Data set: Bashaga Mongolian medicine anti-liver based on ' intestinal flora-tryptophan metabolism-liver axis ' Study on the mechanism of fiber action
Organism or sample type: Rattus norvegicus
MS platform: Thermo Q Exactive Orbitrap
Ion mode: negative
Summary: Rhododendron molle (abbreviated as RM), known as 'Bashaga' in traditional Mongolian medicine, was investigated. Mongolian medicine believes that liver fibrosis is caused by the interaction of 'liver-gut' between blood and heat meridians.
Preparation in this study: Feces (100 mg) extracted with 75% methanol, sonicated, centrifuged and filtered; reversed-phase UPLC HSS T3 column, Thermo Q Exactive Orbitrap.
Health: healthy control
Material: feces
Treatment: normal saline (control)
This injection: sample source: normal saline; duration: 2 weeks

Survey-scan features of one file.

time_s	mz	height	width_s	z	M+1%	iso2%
322	655.442	3.9e4	41	-	-	-
322	409.260	3.8e4	24	-	-	-
322	268.779	3.7e4	57	-	-	-
324	486.319	3.1e5	9	1	20	-
324	325.202	2.4e5	24	1	18	-
324	459.179	1.9e5	9	-	-	-
324	534.307	1.2e5	7	1	41	-
324	503.338	1.2e5	13	1	42	-
324	478.326	6.3e4	15	-	-	-
324	403.180	3.9e4	15	-	-	-
324	657.457	3.2e4	22	-	-	-
326	631.327	4.1e5	9	-	-	-
326	593.130	3.3e5	9	-	-	-
326	695.275	2.5e5	9	-	-	-
326	178.833	1.5e5	76	-	-	-
326	497.294	1.3e5	13	-	-	-
326	921.483	1.3e5	9	-	-	-
326	591.319	1.0e5	11	-	-	-
326	487.174	9.6e4	9	-	-	-
326	145.861	8.7e4	17	-	-	-
326	159.878	7.5e4	13	-	-	-
326	781.559	6.4e4	17	-	-	-
326	471.276	5.9e4	11	-	-	-
326	139.872	5.9e4	44	-	-	-
326	158.846	4.9e4	87	-	-	-
326	161.875	4.8e4	15	-	-	-
326	533.348	4.1e4	9	-	-	-
328	633.400	3.1e5	9	1	43	-
328	721.430	1.9e5	17	1	32	-
328	491.211	1.3e5	24	-	-	-
328	493.317	1.2e5	13	-	-	-
328	549.253	9.9e4	11	-	-	-
328	403.249	9.9e4	15	-	-	-
328	375.194	5.3e4	7	-	-	-
328	355.249	4.4e4	48	-	-	-
328	259.181	4.0e4	13	-	-	-
328	863.602	3.7e4	15	-	-	-
328	585.401	3.7e4	22	-	-	-
328	536.367	3.0e4	24	-	-	-
328	637.140	2.8e4	13	-	-	-
331	309.207	2.1e5	13	-	-	-
331	315.218	1.9e5	9	-	-	-
331	349.215	6.7e4	13	-	-	-
331	387.185	6.2e4	41	-	-	-
331	617.241	5.6e4	15	-	-	-
331	495.369	3.4e4	22	-	-	-
333	309.171	4.4e5	13	1	18	-
333	407.280	3.2e5	11	-	-	-
333	519.279	2.3e5	11	1	32	-
333	489.359	9.6e4	9	-	-	-
333	158.978	5.6e4	24	-	-	-
333	243.196	3.2e4	41	-	-	-
333	453.286	2.9e4	15	-	-	-
333	130.040	2.3e4	15	-	-	-
335	307.191	3.6e5	13	-	-	-
335	221.154	3.0e5	6	-	-	-
335	452.266	2.1e5	6	-	-	-
335	510.326	2.1e5	9	-	-	-
335	550.112	1.8e5	11	-	-	-
335	454.018	1.8e5	6	-	-	-
335	251.201	1.6e5	9	-	-	-
335	465.297	1.5e5	9	-	-	-
335	529.242	1.5e5	9	-	-	-
335	456.014	1.4e5	6	-	-	-
335	457.296	1.0e5	11	1	23	-
335	361.164	9.6e4	6	-	-	-
335	525.289	8.1e4	11	-	-	-
335	891.474	7.7e4	9	-	-	-
335	401.281	7.2e4	11	-	-	-
335	475.343	6.8e4	11	-	-	-
335	363.218	5.8e4	6	-	-	-
335	513.289	5.7e4	39	-	-	-
335	393.101	5.3e4	9	-	-	-
335	451.216	5.2e4	9	-	-	-
335	289.744	4.2e4	43	-	-	-
335	379.214	4.1e4	9	-	-	-
335	234.158	3.1e4	126	-	-	-
335	191.928	1.8e4	11	-	-	-
337	457.257	4.1e5	9	1	24	-
337	449.327	3.0e5	26	1	45	-
337	339.200	2.4e5	124	-	-	-
337	106.040	1.6e5	15	-	-	-
337	552.108	1.5e5	9	-	-	-
337	463.343	1.2e5	15	1	31	-
337	421.191	1.1e5	9	-	-	-
337	279.160	1.0e5	9	-	-	-
337	365.233	1.0e5	9	-	-	-
337	485.292	1.0e5	9	-	-	-
337	487.343	9.2e4	11	-	-	-
337	552.189	7.4e4	13	-	-	-
337	513.344	7.3e4	13	-	-	-
337	553.320	7.2e4	22	-	-	-
337	109.039	6.9e4	11	-	-	-
337	578.181	6.6e4	15	-	-	-
337	511.273	4.7e4	52	-	-	-
337	671.349	4.3e4	11	-	-	-
337	419.292	3.6e4	13	-	-	-
337	519.227	3.6e4	11	-	-	-
337	126.880	1.1e4	15	-	-	-
339	311.223	3.2e5	17	-	-	-
339	405.195	1.7e5	13	-	-	-
339	386.291	5.4e4	17	-	-	-
339	489.285	3.1e4	54	-	-	-
339	226.909	2.6e4	20	-	-	-
339	231.894	2.4e4	13	-	-	-
341	465.322	1.9e5	11	-	-	-
341	387.254	1.3e5	9	-	-	-
341	349.239	1.3e5	9	-	-	-
341	413.163	1.1e5	7	-	-	-
341	529.284	7.5e4	11	-	-	-
341	361.205	6.2e4	17	-	-	-
341	241.911	2.8e4	17	-	-	-
341	176.961	2.5e4	41	-	-	-
341	321.872	2.1e4	15	-	-	-
341	116.024	2.1e4	20	-	-	-
344	485.327	2.8e5	9	-	-	-
344	363.254	1.1e5	7	-	-	-
344	438.103	1.0e5	9	-	-	-
344	340.203	5.8e4	67	-	-	-
344	381.227	4.6e4	15	-	-	-
344	207.138	3.8e4	13	-	-	-
344	465.358	2.9e4	15	-	-	-
344	383.243	2.7e4	13	-	-	-
344	326.903	2.3e4	17	-	-	-
346	371.153	3.3e5	11	1	21	-
346	482.287	2.1e5	11	-	-	-
346	748.388	1.7e5	7	-	-	-
346	383.223	7.4e4	9	-	-	-
346	293.212	7.1e4	11	-	-	-
346	112.998	6.1e4	178	-	-	-
346	583.198	4.9e4	20	-	-	-
346	355.213	4.8e4	13	-	-	-
346	306.816	3.4e4	52	-	-	-
346	582.334	3.1e4	9	-	-	-
346	568.250	3.1e4	22	-	-	-
346	241.886	3.1e4	17	-	-	-
346	501.286	2.6e4	17	-	-	-
346	192.932	2.5e4	39	-	-	-
348	459.273	1.6e5	15	1	38	-
348	495.279	1.2e5	15	1	31	-
348	325.166	4.8e4	24	-	-	-
348	281.176	3.8e4	20	-	-	-
348	503.375	2.9e4	9	-	-	-
348	184.902	2.3e4	17	-	-	-
348	319.192	2.2e4	13	-	-	-
350	423.188	2.5e5	9	-	-	-
350	461.328	1.5e5	22	-	-	-
350	600.188	1.5e5	11	-	-	-
350	505.354	1.5e5	11	1	35	-
350	539.305	1.5e5	13	-	-	-
350	495.333	1.4e5	17	1	22	-
350	372.167	1.2e5	9	-	-	-
350	211.133	9.6e4	24	-	-	-
350	554.124	5.9e4	11	-	-	-
350	551.262	5.6e4	20	-	-	-
350	297.113	4.9e4	7	-	-	-
350	237.186	4.6e4	13	-	-	-
350	357.265	4.0e4	11	-	-	-
350	569.313	3.6e4	33	-	-	-
350	539.216	2.6e4	9	-	-	-
352	487.174	2.0e5	9	-	-	-
352	541.315	1.5e5	11	-	-	-
352	573.252	1.1e5	9	-	-	-
352	621.401	8.7e4	9	-	-	-
352	537.216	7.2e4	22	-	-	-
352	552.127	6.4e4	15	-	-	-
352	146.024	5.6e4	176	-	-	-
352	534.192	5.4e4	11	-	-	-
352	427.262	5.0e4	11	-	-	-
352	448.315	4.5e4	15	-	-	-
352	743.333	3.9e4	9	-	-	-
352	552.725	1.4e4	13	-	-	-
352	298.835	1.4e4	22	-	-	-
354	491.210	3.5e5	11	1	32	-
354	531.300	7.9e4	9	-	-	-
354	637.140	6.4e4	11	-	-	-
354	145.930	5.7e4	39	-	-	-
354	130.040	3.6e4	11	-	-	-
354	134.035	3.4e4	15	-	-	-
354	216.884	1.6e4	22	-	-	-
357	174.955	4.4e5	194	-	-	-
357	103.919	2.8e5	85	-	-	-
357	524.172	1.9e5	9	-	-	-
357	487.343	1.7e5	11	-	-	-
357	188.894	1.5e5	91	-	-	-
357	341.233	1.4e5	9	-	-	-
357	492.234	1.4e5	9	-	-	-
357	509.225	1.3e5	9	-	-	-
357	417.228	1.1e5	11	-	-	-
357	171.019	1.1e5	259	-	-	-
357	468.273	1.1e5	9	-	-	-
357	407.211	8.8e4	9	-	-	-
357	287.223	7.9e4	11	-	-	-
357	537.344	7.2e4	22	1	37	-
357	501.322	6.9e4	13	-	-	-
357	479.374	6.0e4	35	-	-	-
357	629.331	5.6e4	15	-	-	-
357	551.305	4.5e4	13	-	-	-
357	537.379	3.3e4	11	-	-	-
357	287.799	3.2e4	28	-	-	-
357	211.921	3.2e4	72	-	-	-
357	270.778	3.0e4	15	-	-	-
357	144.044	2.6e4	35	-	-	-
357	245.903	1.2e4	28	-	-	-
359	377.270	1.4e5	9	-	-	-
359	320.886	8.7e4	87	-	-	-
359	462.269	6.3e4	24	1	48	-
359	333.207	4.7e4	37	-	-	-
359	543.336	3.8e4	11	-	-	-
359	252.916	3.7e4	59	-	-	-
359	205.923	3.2e4	13	-	-	-
359	363.876	2.1e4	26	-	-	-
359	242.887	2.1e4	24	-	-	-
359	515.774	2.1e4	41	-	-	-
359	494.321	1.9e4	13	-	-	-
361	485.327	2.8e5	9	1	41	-
361	521.348	1.2e5	11	-	-	-
361	485.293	4.5e4	9	-	-	-
361	326.903	2.2e4	37	-	-	-
363	453.232	3.3e5	11	1	31	-
363	489.322	1.0e5	17	-	-	-
363	343.285	8.6e4	9	-	-	-
363	499.308	8.1e4	15	-	-	-
363	436.247	7.4e4	11	-	-	-
363	643.323	7.0e4	11	-	-	-
363	626.333	6.7e4	11	-	-	-
363	368.281	5.3e4	15	-	-	-
363	357.228	3.8e4	15	-	-	-
363	229.916	3.6e4	15	-	-	-
363	189.931	3.0e4	57	-	-	-
363	170.870	2.8e4	52	-	-	-
363	481.317	2.3e4	15	-	-	-
363	187.097	2.2e4	24	-	-	-
363	403.249	2.1e4	13	-	-	-
363	533.348	2.1e4	13	-	-	-
363	466.817	1.3e4	28	-	-	-
365	149.912	2.4e5	85	-	-	-
365	265.217	1.7e5	17	-	-	-
365	391.215	2.7e4	11	-	-	-
365	243.755	2.4e4	15	-	-	-
365	480.378	2.3e4	24	-	-	-
365	344.865	2.3e4	35	-	-	-
365	476.310	2.1e4	15	-	-	-
367	596.323	3.9e5	15	1	38	-
367	469.296	1.8e5	11	-	-	-
367	523.240	8.1e4	9	-	-	-
367	251.846	4.2e4	26	-	-	-
367	527.304	3.7e4	20	-	-	-
367	174.933	2.2e4	15	-	-	-
367	355.850	2.1e4	17	-	-	-
370	523.309	1.1e5	9	-	-	-
370	421.190	9.3e4	17	-	-	-
370	411.147	9.2e4	15	-	-	-
370	562.315	8.4e4	11	-	-	-
370	363.218	7.8e4	7	-	-	-
370	379.210	7.0e4	13	-	-	-
370	249.113	6.4e4	9	-	-	-
370	472.064	2.4e4	11	-	-	-
372	509.289	1.3e5	24	1	31	-
372	387.254	1.2e5	9	-	-	-
372	475.344	9.8e4	13	1	38	-
372	433.259	8.6e4	9	-	-	-
372	339.254	5.6e4	13	-	-	-
372	283.192	5.2e4	13	-	-	-
372	127.869	4.3e4	33	-	-	-
372	527.268	3.3e4	11	-	-	-
372	383.244	2.9e4	15	-	-	-
372	241.889	2.7e4	20	-	-	-
372	469.315	2.5e4	11	-	-	-
372	259.878	1.9e4	15	-	-	-
372	479.301	1.9e4	15	-	-	-
372	175.968	1.5e4	17	-	-	-
372	211.946	1.5e4	9	-	-	-
372	258.819	1.4e4	15	-	-	-
374	445.296	1.5e5	11	1	28	-
374	388.307	1.0e5	13	1	23	-
374	314.817	9.5e4	67	-	-	-
374	322.851	6.9e4	33	-	-	-
374	417.265	4.8e4	7	-	-	-
374	476.776	3.9e4	56	-	-	-
374	405.231	3.5e4	11	-	-	-
374	241.911	3.1e4	20	-	-	-
374	161.849	3.1e4	11	-	-	-
374	184.901	2.8e4	24	-	-	-
374	116.024	2.4e4	35	-	-	-
374	264.874	2.3e4	24	-	-	-
374	260.863	2.2e4	13	-	-	-
374	421.797	2.1e4	26	-	-	-
374	159.859	1.8e4	11	-	-	-
376	295.155	1.2e5	7	-	-	-
376	197.802	5.5e4	28	-	-	-
376	377.210	4.4e4	9	-	-	-
376	413.164	3.2e4	13	-	-	-
376	295.191	2.8e4	9	-	-	-
376	501.288	2.4e4	11	-	-	-
376	447.275	2.4e4	30	-	-	-
376	513.343	1.9e4	15	-	-	-
378	603.263	2.2e5	15	-	-	-
378	621.400	1.9e5	11	1	40	-
378	618.174	1.7e5	13	-	-	-
378	447.312	1.6e5	22	1	34	-
378	503.338	1.4e5	11	1	36	-
378	620.169	1.3e5	11	-	-	-
378	459.312	1.0e5	33	1	38	-
378	331.192	9.4e4	13	-	-	-
378	405.195	9.0e4	15	-	-	-
378	215.165	7.4e4	9	-	-	-
378	639.447	5.6e4	41	-	-	-
378	420.841	3.5e4	74	-	-	-
378	279.848	3.4e4	13	-	-	-
378	289.796	2.3e4	15	-	-	-
381	455.317	3.1e5	9	1	37	-
381	309.207	2.0e5	11	-	-	-
381	287.223	1.8e5	20	-	-	-
381	249.149	1.4e5	6	-	-	-
381	341.270	5.6e4	6	-	-	-
381	148.942	3.3e4	48	-	-	-
381	549.344	3.1e4	20	-	-	-
381	220.834	2.7e4	33	-	-	-
383	455.247	3.5e5	11	1	22	12
383	525.320	3.4e5	11	1	29	-
383	257.819	2.0e5	89	-	-	-
383	877.531	9.2e4	9	-	-	-
383	337.169	7.7e4	9	-	-	-
383	191.107	7.3e4	52	-	-	-
383	620.251	5.2e4	11	-	-	-
383	489.194	4.6e4	13	-	-	-
383	251.201	4.4e4	22	-	-	-
383	160.024	4.3e4	20	-	-	-
383	199.800	3.8e4	11	-	-	-
383	513.289	3.8e4	13	-	-	-
383	587.289	3.0e4	11	-	-	-
383	458.301	2.9e4	15	-	-	-
385	523.240	2.8e5	13	-	-	-
385	469.296	2.0e5	9	1	40	-
385	477.359	1.3e5	13	1	37	-
385	604.266	9.5e4	13	1	41	-
385	241.216	8.0e4	11	-	-	-
385	482.294	7.5e4	9	-	-	-
385	581.169	7.1e4	9	-	-	-
385	557.257	6.7e4	7	-	-	-
385	538.315	6.6e4	9	-	-	-
385	385.260	4.5e4	17	-	-	-
385	130.040	3.9e4	13	-	-	-
385	307.192	3.6e4	22	-	-	-
385	467.301	3.3e4	28	-	-	-
385	553.320	3.2e4	17	-	-	-
385	217.877	1.7e4	15	-	-	-
387	222.829	4.7e5	124	-	-	-
387	505.354	4.3e5	11	1	35	-
387	324.846	4.1e5	70	-	-	-
387	564.333	3.8e5	13	-	-	-
387	620.191	2.4e5	9	-	-	-
387	622.186	2.3e5	9	1	39	-
387	255.822	2.3e5	126	-	-	-
387	507.332	1.5e5	9	1	39	-
387	584.213	1.2e5	11	-	-	-
387	487.343	1.0e5	17	1	47	-
387	723.380	9.1e4	11	-	-	-
387	586.210	8.6e4	11	-	-	-
387	539.299	8.1e4	9	-	-	-
387	425.291	7.5e4	11	-	-	-
387	200.805	7.0e4	26	-	-	-
387	496.221	5.6e4	17	-	-	-
387	449.291	4.9e4	22	-	-	-
387	733.429	4.4e4	28	-	-	-
387	392.289	4.1e4	7	-	-	-
387	537.325	3.8e4	15	-	-	-
387	451.306	3.2e4	28	-	-	-
387	248.922	3.1e4	56	-	-	-
387	162.892	1.6e4	26	-	-	-
387	216.884	1.6e4	13	-	-	-
389	455.281	1.7e5	15	-	-	-
389	209.948	1.3e5	78	-	-	-
389	497.294	1.1e5	35	1	24	-
389	352.854	1.1e5	59	-	-	-
389	482.252	9.5e4	9	-	-	-
389	423.312	4.5e4	9	-	-	-
389	296.851	3.9e4	22	-	-	-
389	188.912	3.4e4	52	-	-	-
389	241.886	3.3e4	46	-	-	-
389	362.784	1.9e4	26	-	-	-
391	445.296	1.5e5	11	-	-	-
391	621.400	1.1e5	13	-	-	-
391	197.910	3.8e4	52	-	-	-
391	188.941	2.8e4	13	-	-	-
394	506.250	4.1e5	11	1	21	-
394	877.532	1.9e5	6	1	51	-
394	543.258	1.2e5	15	-	-	-
394	555.177	1.1e5	9	-	-	-
394	441.301	1.1e5	9	-	-	-
394	408.788	9.9e4	26	-	-	-
394	684.117	9.4e4	11	-	-	-
394	606.174	9.1e4	15	-	-	-
394	221.842	7.6e4	72	-	-	-
394	120.898	7.0e4	63	-	-	-
394	584.192	4.9e4	6	-	-	-
394	306.869	4.9e4	35	-	-	-
394	311.169	3.9e4	37	-	-	-
394	287.799	3.9e4	13	-	-	-
